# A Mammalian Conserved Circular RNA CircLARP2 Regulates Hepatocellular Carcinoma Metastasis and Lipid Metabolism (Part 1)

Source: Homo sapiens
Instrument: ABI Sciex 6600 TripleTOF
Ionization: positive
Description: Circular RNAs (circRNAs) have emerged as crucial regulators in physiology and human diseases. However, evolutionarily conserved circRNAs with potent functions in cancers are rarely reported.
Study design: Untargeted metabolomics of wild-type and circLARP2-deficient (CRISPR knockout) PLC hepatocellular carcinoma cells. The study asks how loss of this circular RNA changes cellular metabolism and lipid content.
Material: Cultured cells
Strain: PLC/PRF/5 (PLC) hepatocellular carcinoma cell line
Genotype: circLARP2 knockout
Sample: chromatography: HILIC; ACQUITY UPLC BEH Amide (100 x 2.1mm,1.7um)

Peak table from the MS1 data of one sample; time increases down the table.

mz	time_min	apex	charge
528.187	7.57	3.7e3	-
122.996	7.57	3.5e3	-
780.097	7.57	2.9e3	-
227.064	7.57	2.7e3	-
405.065	7.58	1.7e4	1
90.054	7.58	1.7e4	1
634.108	7.58	1.5e4	1
469.103	7.58	1.0e4	1
270.096	7.58	9.3e3	-
749.279	7.58	6.8e3	-
800.072	7.58	6.2e3	1
123.978	7.58	4.6e3	-
458.124	7.58	4.6e3	-
307.089	7.58	3.9e3	-
456.203	7.58	3.7e3	-
421.765	7.58	3.6e3	-
568.140	7.58	3.4e3	-
964.146	7.58	3.3e3	-
882.108	7.58	2.7e3	3
415.119	7.58	2.7e3	-
536.078	7.58	2.7e3	-
845.139	7.58	2.6e3	-
661.113	7.58	2.2e3	-
325.099	7.59	1.2e4	1
136.047	7.59	9.3e3	-
264.109	7.59	6.6e3	-
387.056	7.59	6.5e3	-
234.025	7.59	6.1e3	-
483.045	7.59	5.6e3	-
513.094	7.59	5.2e3	1
505.164	7.59	5.0e3	-
231.988	7.59	4.7e3	-
611.021	7.59	3.1e3	-
656.093	7.59	3.0e3	-
290.019	7.60	1.3e4	-
343.109	7.60	1.1e4	-
638.021	7.60	9.6e3	1
227.121	7.60	7.0e3	-
465.030	7.60	4.2e3	-
852.968	7.60	3.1e3	-
249.997	7.60	2.9e3	-
318.125	7.60	2.7e3	-
515.197	7.61	9.8e3	1
550.127	7.61	6.8e3	-
395.109	7.61	6.6e3	-
371.262	7.61	5.9e3	-
259.127	7.63	1.2e4	-
325.043	7.63	1.0e4	-
305.097	7.63	6.4e3	-
382.099	7.63	6.3e3	-
148.059	7.63	5.0e3	-
327.078	7.63	4.3e3	-
381.112	7.63	3.9e3	-
589.281	7.63	3.5e3	-
813.337	7.63	2.6e3	-
822.062	7.63	2.4e3	-
138.053	7.65	5.0e3	-
364.701	7.65	2.4e3	-
263.123	7.66	5.0e3	-
859.275	7.66	3.9e3	1
315.057	7.66	2.7e3	-
492.239	7.67	7.9e3	1
246.180	7.67	7.4e3	1
756.689	7.67	4.7e3	3
535.076	7.67	4.3e3	-
1137.576	7.67	4.1e3	-
404.089	7.67	3.8e3	-
223.080	7.67	3.7e3	-
1131.438	7.67	3.4e3	-
313.062	7.67	3.4e3	-
134.044	7.67	3.1e3	-
279.684	7.67	3.0e3	2
1137.868	7.67	2.8e3	-
992.760	7.67	2.6e3	-
347.024	7.67	2.5e3	-
465.180	7.69	5.3e3	-
1134.577	7.69	4.7e3	-
1131.296	7.69	4.2e3	-
1134.717	7.69	3.8e3	-
1134.302	7.69	3.7e3	-
1134.435	7.69	3.6e3	-
1137.717	7.69	3.2e3	-
1137.444	7.69	2.9e3	-
149.021	7.69	2.6e3	-
990.010	7.69	2.5e3	-
1137.287	7.69	2.5e3	-
1131.006	7.69	2.3e3	-
1135.017	7.69	2.3e3	-
487.162	7.70	7.3e3	-
471.067	7.70	7.0e3	2
556.134	7.70	5.2e3	1
272.171	7.70	2.5e3	-
1134.158	7.70	2.4e3	-
1131.154	7.70	2.4e3	-
538.079	7.70	2.4e3	-
301.168	7.71	7.4e3	-
941.119	7.71	6.5e3	-
771.257	7.71	5.7e3	1
401.211	7.71	5.0e3	1
590.085	7.71	4.8e3	-
466.008	7.71	3.8e3	-
526.124	7.71	3.7e3	-
387.198	7.71	3.4e3	1
323.089	7.71	2.6e3	-
248.030	7.71	2.5e3	-
324.044	7.73	1.3e4	-
654.091	7.73	9.8e3	1
236.149	7.73	9.1e3	2
471.289	7.73	5.2e3	1
372.222	7.73	2.7e3	-
302.062	7.74	8.3e3	-
168.064	7.74	4.2e3	-
356.075	7.74	3.5e3	-
588.210	7.74	3.3e3	-
355.152	7.74	2.6e3	-
826.166	7.74	2.3e3	2
304.160	7.75	1.6e4	-
359.194	7.75	4.9e3	-
504.177	7.75	3.3e3	1
359.189	7.77	5.3e3	-
83.059	7.77	4.2e3	-
340.016	7.77	2.4e3	-
93.044	7.77	2.4e3	-
329.188	7.77	2.3e3	-
188.175	7.78	1.0e4	1
491.066	7.78	7.2e3	2
981.126	7.78	5.2e3	1
176.037	7.78	4.8e3	-
942.109	7.78	3.3e3	-
636.283	7.78	3.3e3	2
360.138	7.78	3.0e3	-
473.146	7.79	2.0e4	1
451.166	7.79	9.1e3	1
373.207	7.79	5.0e3	1
625.298	7.79	4.7e3	2
250.093	7.79	4.1e3	-
348.135	7.79	3.1e3	-
283.018	7.81	1.1e4	-
464.233	7.81	7.8e3	-
157.060	7.81	7.2e3	-
329.143	7.81	6.3e3	1
386.996	7.81	5.7e3	-
489.113	7.81	3.1e3	-
318.175	7.81	2.8e3	-
646.324	7.81	2.4e3	2
465.177	7.81	2.4e3	-
243.025	7.82	1.5e4	1
569.326	7.82	1.1e4	1
145.049	7.82	8.5e3	-
450.017	7.82	7.4e3	-
285.167	7.82	7.2e3	2
241.080	7.82	3.5e3	-
111.054	7.82	3.4e3	-
260.092	7.82	3.1e3	-
198.026	7.83	1.5e4	-
427.093	7.83	1.5e4	-
150.978	7.83	6.0e3	-
299.083	7.83	5.2e3	-
387.256	7.83	3.6e3	-
148.060	7.84	2.0e4	-
215.048	7.84	5.9e3	-
168.989	7.84	4.7e3	-
285.065	7.84	4.4e3	-
130.049	7.84	2.9e3	-
290.144	7.86	9.2e3	-
233.058	7.86	8.4e3	-
262.138	7.86	4.7e3	-
878.150	7.86	3.3e3	3
169.060	7.86	3.2e3	-
753.130	7.86	3.2e3	-
534.996	7.86	2.7e3	-
840.907	7.87	1.4e4	2
506.095	7.87	1.4e4	1
291.128	7.87	7.4e3	1
355.075	7.87	7.0e3	-
378.147	7.87	6.4e3	-
669.795	7.87	6.0e3	2
878.315	7.87	4.4e3	3
134.044	7.87	4.1e3	-
1053.783	7.87	3.4e3	-
522.069	7.87	3.0e3	-
1053.975	7.87	2.8e3	-
366.139	7.87	2.6e3	-
628.917	7.87	2.5e3	-
753.416	7.87	2.4e3	-
546.196	7.87	2.3e3	-
752.013	7.88	9.3e3	3
205.082	7.88	8.6e3	1
274.969	7.88	5.2e3	-
708.252	7.88	5.1e3	1
541.043	7.88	4.9e3	-
606.934	7.88	4.4e3	-
177.996	7.88	4.2e3	-
466.100	7.88	2.9e3	-
760.009	7.88	2.8e3	-
746.205	7.88	2.5e3	1
776.085	7.88	2.5e3	-
1127.519	7.88	2.4e3	2
231.062	7.90	5.4e3	-
273.035	7.90	4.0e3	-
